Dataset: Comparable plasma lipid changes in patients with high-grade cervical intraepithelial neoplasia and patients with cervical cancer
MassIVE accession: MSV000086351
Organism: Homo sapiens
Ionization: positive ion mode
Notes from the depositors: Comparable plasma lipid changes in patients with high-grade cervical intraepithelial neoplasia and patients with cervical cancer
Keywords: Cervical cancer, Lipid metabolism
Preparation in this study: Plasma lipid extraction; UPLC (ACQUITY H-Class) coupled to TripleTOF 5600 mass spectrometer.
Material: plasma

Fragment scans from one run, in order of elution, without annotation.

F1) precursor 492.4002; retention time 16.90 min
Less abundant (10-50%):
59.067, 102.122, 102.132, 492.395
Abundant (>50%):
102.126, 492.401

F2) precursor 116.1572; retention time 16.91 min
Low abundance (<10%):
72.083
Abundant (>50%):
74.098

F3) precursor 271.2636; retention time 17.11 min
Low abundance (<10%):
59.061
Abundant (>50%):
271.267

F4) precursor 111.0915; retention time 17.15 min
Low abundance (<10%):
56.050, 68.048, 68.053, 68.902, 69.070, 69.077, 70.029, 70.066, 70.074, 83.056, 83.063
Abundant (>50%):
111.090

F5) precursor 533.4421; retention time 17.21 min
Less abundant (10-50%):
329.209, 516.399, 516.428
Abundant (>50%):
516.412, 516.421, 533.438, 533.445

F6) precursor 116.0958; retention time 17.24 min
Low abundance (<10%):
72.083
Abundant (>50%):
74.098

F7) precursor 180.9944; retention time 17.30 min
Less abundant (10-50%):
122.969, 122.973, 138.982, 139.967
Abundant (>50%):
122.980, 139.995, 163.995, 180.994, 180.997

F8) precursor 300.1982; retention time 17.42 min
Low abundance (<10%):
133.082, 282.250, 283.215, 283.286
Less abundant (10-50%):
89.059, 177.110, 177.120, 242.046, 283.182, 300.199
Abundant (>50%):
283.167, 283.177

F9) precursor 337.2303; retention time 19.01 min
Less abundant (10-50%):
59.071, 216.946, 254.144, 279.102, 337.230
Abundant (>50%):
59.062

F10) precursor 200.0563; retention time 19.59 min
Low abundance (<10%):
141.044
Less abundant (10-50%):
98.973, 98.981, 139.994, 140.004, 158.990, 158.997, 159.001, 159.029, 159.033, 200.059
Abundant (>50%):
98.976, 98.979, 140.000, 158.994

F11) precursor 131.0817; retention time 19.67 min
Abundant (>50%):
73.073, 74.098, 75.046, 75.100, 88.039, 89.116

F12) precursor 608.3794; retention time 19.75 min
Low abundance (<10%):
502.825, 546.860, 588.834, 590.879, 591.315, 591.796, 592.818, 606.209, 606.525
Less abundant (10-50%):
546.919
Abundant (>50%):
608.371, 608.378, 608.385
